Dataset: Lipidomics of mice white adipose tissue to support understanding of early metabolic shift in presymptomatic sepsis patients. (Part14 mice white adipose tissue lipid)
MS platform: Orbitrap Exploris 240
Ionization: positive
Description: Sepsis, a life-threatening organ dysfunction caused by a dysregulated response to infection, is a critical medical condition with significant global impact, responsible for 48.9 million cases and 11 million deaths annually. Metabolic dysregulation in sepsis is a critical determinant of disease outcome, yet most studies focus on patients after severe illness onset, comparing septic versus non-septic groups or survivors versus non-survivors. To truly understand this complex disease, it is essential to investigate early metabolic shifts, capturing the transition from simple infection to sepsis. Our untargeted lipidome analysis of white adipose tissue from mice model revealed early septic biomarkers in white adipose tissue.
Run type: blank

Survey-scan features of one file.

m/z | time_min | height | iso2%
662.498 | 11.18 | 5.8e4 | -
776.575 | 11.22 | 6.4e4 | -
868.645 | 11.23 | 5.0e4 | -
662.497 | 11.25 | 5.6e4 | -
778.916 | 11.41 | 5.5e4 | -
782.577 | 11.55 | 5.8e4 | -
686.181 | 11.59 | 5.1e4 | -
789.577 | 11.60 | 5.5e4 | -
695.022 | 11.61 | 5.1e4 | -
701.194 | 11.75 | 5.5e4 | -
798.593 | 11.76 | 5.0e4 | -
593.442 | 11.98 | 5.0e4 | -
694.521 | 12.00 | 5.5e4 | -
720.538 | 12.03 | 6.7e4 | -
910.238 | 12.14 | 6.4e4 | -
724.042 | 12.15 | 5.6e4 | -
730.533 | 12.15 | 5.5e4 | -
682.180 | 12.20 | 5.0e4 | -
740.266 | 12.20 | 5.0e4 | -
688.201 | 12.23 | 6.8e4 | -
811.605 | 12.23 | 6.1e4 | -
746.562 | 12.23 | 5.0e4 | -
926.687 | 12.24 | 5.2e4 | -
745.548 | 12.27 | 5.3e4 | -
789.577 | 12.32 | 5.2e4 | -
856.304 | 12.33 | 5.5e4 | -
776.573 | 12.35 | 5.0e4 | -
226.891 | 12.37 | 7.6e4 | -
778.581 | 12.39 | 5.3e4 | -
820.601 | 12.43 | 5.1e4 | -
724.536 | 12.47 | 5.8e4 | -
803.589 | 12.49 | 6.1e4 | -
895.295 | 12.50 | 1.0e5 | -
759.901 | 12.56 | 5.0e4 | -
818.595 | 12.57 | 5.5e4 | -
740.554 | 12.57 | 5.4e4 | -
910.238 | 12.64 | 7.3e4 | -
908.239 | 12.65 | 8.9e4 | -
272.876 | 12.65 | 6.0e4 | -
862.252 | 12.67 | 9.4e4 | 70
718.295 | 12.77 | 1.3e5 | -
549.918 | 12.78 | 4.9e4 | -
301.142 | 13.01 | 5.2e4 | -
568.348 | 13.03 | 5.2e4 | -
499.816 | 13.04 | 7.4e4 | -
305.303 | 13.04 | 5.0e4 | -
631.895 | 13.05 | 6.3e4 | -
717.441 | 13.06 | 6.2e4 | -
794.250 | 13.08 | 1.1e5 | -
789.245 | 13.08 | 1.0e5 | -
805.494 | 13.08 | 9.0e4 | -
1053.781 | 13.10 | 1.1e5 | -
864.526 | 13.10 | 1.0e5 | -
609.381 | 13.10 | 9.0e4 | -
661.495 | 13.10 | 8.9e4 | -
565.855 | 13.10 | 7.6e4 | -
616.463 | 13.11 | 1.9e5 | -
690.500 | 13.11 | 1.4e5 | -
499.314 | 13.11 | 1.1e5 | -
615.455 | 13.11 | 1.1e5 | -
893.545 | 13.11 | 1.0e5 | -
849.519 | 13.11 | 9.7e4 | -
820.500 | 13.11 | 8.5e4 | -
834.825 | 13.11 | 8.4e4 | -
797.928 | 13.12 | 1.8e5 | -
936.569 | 13.12 | 1.5e5 | -
1038.521 | 13.12 | 1.0e5 | -
873.638 | 13.12 | 1.0e5 | -
791.912 | 13.12 | 9.6e4 | -
765.575 | 13.13 | 1.7e5 | -
694.522 | 13.13 | 1.4e5 | -
1053.030 | 13.13 | 1.2e5 | -
714.525 | 13.14 | 2.2e5 | -
719.534 | 13.14 | 1.7e5 | -
408.368 | 13.14 | 1.6e5 | -
763.066 | 13.14 | 1.5e5 | -
787.329 | 13.14 | 1.4e5 | -
908.552 | 13.14 | 1.4e5 | -
332.331 | 13.14 | 1.4e5 | -
1009.746 | 13.14 | 1.3e5 | -
628.500 | 13.14 | 1.2e5 | -
600.468 | 13.15 | 2.2e5 | -
1068.293 | 13.15 | 2.2e5 | -
857.840 | 13.15 | 2.2e5 | -
771.568 | 13.16 | 2.0e5 | -
1067.541 | 13.16 | 2.0e5 | -
858.242 | 13.16 | 1.8e5 | -
846.232 | 13.16 | 1.3e5 | -
727.714 | 13.17 | 2.3e5 | -
701.858 | 13.17 | 2.3e5 | -
834.472 | 13.17 | 2.2e5 | -
528.411 | 13.17 | 2.1e5 | -
1082.801 | 13.17 | 2.0e5 | -
817.941 | 13.17 | 2.0e5 | -
767.395 | 13.17 | 1.9e5 | -
779.904 | 13.17 | 1.9e5 | -
777.402 | 13.17 | 1.6e5 | -
821.106 | 13.17 | 1.5e5 | -
396.332 | 13.17 | 1.5e5 | -
804.088 | 13.18 | 2.2e5 | -
927.187 | 13.18 | 2.2e5 | -
644.494 | 13.18 | 2.0e5 | -
801.837 | 13.18 | 1.7e5 | -
371.241 | 13.19 | 2.3e5 | -
1006.723 | 13.19 | 2.1e5 | -
853.624 | 13.19 | 1.9e5 | -
660.490 | 13.21 | 2.2e5 | -
731.537 | 13.21 | 2.1e5 | -
701.192 | 13.21 | 2.0e5 | -
858.042 | 13.21 | 2.0e5 | -
769.898 | 13.22 | 2.3e5 | -
934.027 | 13.22 | 2.2e5 | -
922.683 | 13.23 | 2.2e5 | -
764.421 | 13.23 | 2.1e5 | -
1024.260 | 13.24 | 2.2e5 | -
776.129 | 13.30 | 2.1e5 | -
830.238 | 13.35 | 2.2e5 | -
824.731 | 13.36 | 2.3e5 | -
986.137 | 13.36 | 2.1e5 | -
1024.259 | 13.36 | 1.8e5 | -
775.462 | 13.36 | 1.8e5 | -
1227.906 | 13.37 | 2.2e5 | -
838.728 | 13.37 | 1.9e5 | -
1076.305 | 13.38 | 2.0e5 | -
926.681 | 13.38 | 1.7e5 | -
999.290 | 13.39 | 2.3e5 | -
1256.678 | 13.39 | 2.2e5 | -
823.109 | 13.39 | 2.0e5 | -
824.450 | 13.39 | 2.0e5 | -
1299.958 | 13.40 | 2.3e5 | -
1285.449 | 13.40 | 2.3e5 | -
853.137 | 13.40 | 2.3e5 | -
1032.569 | 13.40 | 2.1e5 | -
1285.199 | 13.40 | 1.5e5 | -
872.484 | 13.41 | 2.2e5 | -
1043.376 | 13.41 | 2.0e5 | -
815.107 | 13.41 | 1.8e5 | -
750.851 | 13.41 | 1.7e5 | -
536.166 | 13.41 | 1.6e5 | -
778.578 | 13.42 | 2.1e5 | -
758.854 | 13.42 | 1.8e5 | -
1299.709 | 13.42 | 1.7e5 | -
993.740 | 13.42 | 1.1e5 | -
882.323 | 13.44 | 2.2e5 | -
1285.701 | 13.44 | 1.9e5 | -
758.999 | 13.44 | 1.8e5 | -
1184.376 | 13.44 | 1.7e5 | -
1067.393 | 13.44 | 1.3e5 | -
759.283 | 13.44 | 1.2e5 | -
1055.584 | 13.45 | 2.3e5 | -
1078.199 | 13.45 | 2.2e5 | -
1343.492 | 13.45 | 1.5e5 | -
1328.732 | 13.45 | 1.4e5 | -
767.433 | 13.46 | 2.2e5 | -
902.006 | 13.46 | 2.1e5 | -
778.232 | 13.46 | 1.9e5 | -
891.997 | 13.46 | 1.7e5 | -
873.152 | 13.46 | 1.7e5 | -
1358.503 | 13.46 | 1.5e5 | -
1373.014 | 13.46 | 1.5e5 | -
1328.981 | 13.46 | 1.3e5 | -
746.259 | 13.46 | 1.1e5 | -
1358.001 | 13.47 | 2.2e5 | -
921.187 | 13.47 | 2.0e5 | -
1387.274 | 13.47 | 1.9e5 | -
725.974 | 13.47 | 1.7e5 | -
927.268 | 13.47 | 1.7e5 | -
1066.592 | 13.47 | 1.6e5 | -
921.018 | 13.47 | 1.6e5 | -
832.505 | 13.47 | 1.6e5 | -
1372.762 | 13.47 | 1.5e5 | -
1358.252 | 13.47 | 1.5e5 | -
792.306 | 13.47 | 1.3e5 | -
590.551 | 13.47 | 1.2e5 | -
688.520 | 13.47 | 1.0e5 | -
931.027 | 13.48 | 2.3e5 | -
1113.223 | 13.48 | 2.2e5 | -
1079.003 | 13.48 | 2.0e5 | -
964.780 | 13.48 | 2.0e5 | -
1125.234 | 13.48 | 2.0e5 | -
1089.806 | 13.48 | 1.7e5 | -
1113.625 | 13.48 | 1.6e5 | -
1113.026 | 13.48 | 1.5e5 | -
1102.218 | 13.48 | 1.5e5 | -
936.568 | 13.48 | 1.3e5 | -
767.004 | 13.48 | 1.1e5 | -
800.596 | 13.49 | 2.2e5 | -
817.183 | 13.49 | 2.1e5 | -
808.605 | 13.49 | 2.1e5 | -
800.313 | 13.49 | 2.0e5 | -
940.366 | 13.49 | 1.7e5 | -
792.165 | 13.49 | 1.6e5 | -
1343.993 | 13.49 | 1.4e5 | -
714.587 | 13.49 | 1.1e5 | -
710.395 | 13.49 | 9.3e4 | -
893.299 | 13.49 | 9.3e4 | -
1136.641 | 13.50 | 1.9e5 | -
950.207 | 13.50 | 1.9e5 | -
817.039 | 13.50 | 1.9e5 | -
825.475 | 13.50 | 1.8e5 | -
776.573 | 13.50 | 1.5e5 | -
1137.043 | 13.50 | 1.5e5 | -
1148.249 | 13.50 | 1.4e5 | -
1136.243 | 13.50 | 1.4e5 | -
969.554 | 13.50 | 1.2e5 | -
1387.524 | 13.50 | 1.2e5 | -
513.418 | 13.50 | 1.1e5 | -
740.221 | 13.50 | 1.1e5 | -
519.139 | 13.50 | 8.0e4 | -
210.110 | 13.50 | 7.2e4 | -
1136.441 | 13.51 | 2.0e5 | -
959.881 | 13.51 | 1.9e5 | -
940.534 | 13.51 | 1.8e5 | -
1148.051 | 13.51 | 1.7e5 | -
842.202 | 13.51 | 1.6e5 | -
959.713 | 13.51 | 1.6e5 | -
985.237 | 13.51 | 1.5e5 | -
950.040 | 13.51 | 1.5e5 | -
1124.632 | 13.51 | 1.4e5 | -
775.437 | 13.51 | 1.4e5 | -
796.583 | 13.51 | 1.3e5 | -
1172.071 | 13.51 | 1.0e5 | -
989.068 | 13.51 | 9.1e4 | -
459.362 | 13.51 | 8.6e4 | -
1034.677 | 13.51 | 7.5e4 | -
1183.277 | 13.52 | 2.0e5 | -
1159.858 | 13.52 | 1.9e5 | -
1148.446 | 13.52 | 1.9e5 | -
1160.060 | 13.52 | 1.7e5 | -
1159.659 | 13.52 | 1.7e5 | -
992.812 | 13.52 | 1.4e5 | -
214.918 | 13.52 | 1.3e5 | -
643.484 | 13.52 | 1.2e5 | -
1034.823 | 13.52 | 9.4e4 | -
811.103 | 13.52 | 8.2e4 | -
756.261 | 13.52 | 7.7e4 | -
576.536 | 13.53 | 1.7e5 | -
1171.264 | 13.53 | 1.6e5 | -
979.061 | 13.53 | 1.6e5 | -
1182.876 | 13.53 | 1.5e5 | -
988.734 | 13.53 | 1.5e5 | -
969.386 | 13.53 | 1.5e5 | -
833.765 | 13.53 | 1.3e5 | -
1430.805 | 13.53 | 1.2e5 | -
998.575 | 13.53 | 1.2e5 | -
842.059 | 13.53 | 1.1e5 | -
791.587 | 13.53 | 1.0e5 | -
743.546 | 13.53 | 9.8e4 | -
390.401 | 13.53 | 7.0e4 | -
1206.296 | 13.54 | 1.7e5 | -
1008.247 | 13.54 | 1.5e5 | -
760.571 | 13.54 | 1.4e5 | -
1194.886 | 13.54 | 1.0e5 | -
1205.893 | 13.54 | 9.7e4 | -
701.193 | 13.54 | 9.2e4 | -
520.436 | 13.54 | 8.5e4 | -
687.505 | 13.54 | 8.0e4 | -
762.181 | 13.54 | 6.1e4 | -
227.451 | 13.54 | 5.8e4 | -
866.645 | 13.55 | 1.8e5 | -
475.414 | 13.55 | 1.3e5 | -
733.543 | 13.55 | 1.2e5 | -
768.074 | 13.55 | 1.1e5 | -
717.564 | 13.55 | 1.1e5 | -
609.381 | 13.55 | 1.0e5 | -
1209.291 | 13.55 | 6.1e4 | -
753.566 | 13.57 | 1.6e5 | -
1018.258 | 13.57 | 1.3e5 | -
662.498 | 13.57 | 1.2e5 | -
883.518 | 13.57 | 1.1e5 | -
1027.596 | 13.57 | 1.0e5 | -
1195.822 | 13.57 | 9.5e4 | -
1021.847 | 13.57 | 8.5e4 | -
346.009 | 13.57 | 7.8e4 | -
876.530 | 13.57 | 6.4e4 | -
712.608 | 13.58 | 1.5e5 | -
780.572 | 13.58 | 1.0e5 | -
1252.725 | 13.58 | 8.8e4 | -
719.539 | 13.58 | 8.1e4 | -
906.259 | 13.58 | 7.7e4 | -
350.892 | 13.59 | 1.4e5 | -
355.070 | 13.59 | 1.3e5 | -
892.298 | 13.59 | 1.2e5 | -
891.660 | 13.59 | 1.0e5 | -
298.083 | 13.59 | 9.6e4 | -
305.912 | 13.59 | 7.6e4 | -
299.062 | 13.60 | 2.1e5 | -
748.544 | 13.60 | 1.5e5 | -
543.340 | 13.60 | 1.2e5 | -
1194.817 | 13.60 | 1.2e5 | -
363.310 | 13.60 | 9.8e4 | -
955.708 | 13.60 | 9.7e4 | -
1007.728 | 13.60 | 9.4e4 | -
928.267 | 13.60 | 8.7e4 | -
643.150 | 13.60 | 7.6e4 | -
661.495 | 13.60 | 7.4e4 | -
1188.358 | 13.61 | 2.3e5 | 104
936.270 | 13.61 | 2.3e5 | 83
802.248 | 13.61 | 1.6e5 | -
1187.354 | 13.61 | 1.2e5 | -
608.386 | 13.61 | 1.2e5 | -
779.235 | 13.61 | 1.2e5 | -
769.564 | 13.61 | 1.1e5 | -
820.603 | 13.61 | 9.7e4 | -
418.880 | 13.61 | 8.2e4 | -
607.458 | 13.61 | 7.7e4 | -
682.180 | 13.61 | 6.9e4 | -
591.496 | 13.62 | 1.4e5 | -
640.588 | 13.62 | 1.4e5 | -
425.363 | 13.62 | 1.2e5 | -
840.621 | 13.62 | 1.1e5 | -
875.652 | 13.62 | 1.1e5 | -
983.717 | 13.62 | 9.3e4 | -
696.650 | 13.63 | 1.2e5 | -
869.147 | 13.63 | 1.2e5 | -
941.704 | 13.63 | 1.0e5 | -
450.415 | 13.63 | 8.0e4 | -
600.520 | 13.63 | 7.3e4 | -
666.465 | 13.63 | 6.6e4 | -
720.537 | 13.64 | 1.4e5 | -
377.326 | 13.64 | 8.7e4 | -
380.337 | 13.64 | 8.2e4 | -
453.344 | 13.64 | 7.9e4 | -
1297.354 | 13.64 | 7.8e4 | -
1024.621 | 13.64 | 7.7e4 | -
836.218 | 13.64 | 7.4e4 | -
535.336 | 13.64 | 6.5e4 | -
819.279 | 13.65 | 1.1e5 | -
534.283 | 13.65 | 6.1e4 | -
557.445 | 13.65 | 5.2e4 | -
985.254 | 13.66 | 1.3e5 | -
615.455 | 13.66 | 9.0e4 | -
543.842 | 13.66 | 7.9e4 | -
927.688 | 13.66 | 7.4e4 | -
1295.365 | 13.66 | 5.5e4 | -
224.956 | 13.66 | 5.4e4 | -
820.278 | 13.67 | 9.8e4 | -
1040.631 | 13.67 | 7.5e4 | -
477.301 | 13.67 | 5.8e4 | -
653.408 | 13.69 | 8.6e4 | -
469.329 | 13.69 | 7.8e4 | -
659.514 | 13.69 | 5.8e4 | -
694.523 | 13.69 | 5.3e4 | -
691.505 | 13.70 | 6.2e4 | -
1002.287 | 13.70 | 6.1e4 | -
617.467 | 13.70 | 6.1e4 | -
584.358 | 13.70 | 5.4e4 | -
681.845 | 13.71 | 7.3e4 | -
770.562 | 13.71 | 5.5e4 | -
933.693 | 13.71 | 5.2e4 | -
986.246 | 13.72 | 1.1e5 | -
498.452 | 13.72 | 9.4e4 | -
226.891 | 13.72 | 6.7e4 | -
1006.720 | 13.72 | 6.4e4 | -
747.261 | 13.72 | 5.9e4 | -
922.291 | 13.73 | 1.2e5 | -
985.722 | 13.73 | 9.8e4 | -
509.541 | 13.73 | 8.8e4 | -
719.533 | 13.73 | 8.5e4 | -
797.929 | 13.73 | 7.0e4 | -
701.860 | 13.73 | 6.2e4 | -
955.709 | 13.73 | 5.8e4 | -
731.537 | 13.73 | 5.6e4 | -
923.293 | 13.74 | 1.2e5 | -
777.571 | 13.74 | 6.7e4 | -
906.259 | 13.74 | 6.4e4 | -
875.652 | 13.74 | 6.1e4 | -
698.593 | 13.75 | 1.2e5 | -
728.495 | 13.75 | 1.2e5 | -
742.618 | 13.75 | 1.1e5 | -
703.546 | 13.75 | 9.7e4 | -
897.666 | 13.75 | 8.3e4 | -
739.887 | 13.75 | 8.0e4 | -
1190.339 | 13.75 | 6.5e4 | -
716.521 | 13.75 | 6.4e4 | -
730.353 | 13.76 | 1.7e5 | -
465.129 | 13.76 | 9.1e4 | -
535.335 | 13.76 | 7.1e4 | -
726.533 | 13.76 | 6.5e4 | -
281.905 | 13.76 | 6.1e4 | -
334.915 | 13.76 | 5.6e4 | -
371.979 | 13.76 | 5.5e4 | -
687.506 | 13.77 | 9.4e4 | -
754.656 | 13.77 | 8.0e4 | -
251.185 | 13.77 | 7.6e4 | -
721.206 | 13.77 | 7.4e4 | -
875.985 | 13.77 | 6.9e4 | -
732.447 | 13.77 | 5.9e4 | -
593.443 | 13.77 | 5.6e4 | -
521.829 | 13.77 | 5.4e4 | -
856.304 | 13.78 | 8.4e4 | -
898.168 | 13.78 | 7.7e4 | -
617.385 | 13.78 | 7.3e4 | -
801.589 | 13.78 | 7.3e4 | -
236.168 | 13.78 | 6.8e4 | -
820.599 | 13.78 | 6.3e4 | -
527.402 | 13.78 | 6.0e4 | -
686.505 | 13.78 | 5.8e4 | -
652.411 | 13.78 | 5.2e4 | -
425.914 | 13.79 | 9.6e4 | -
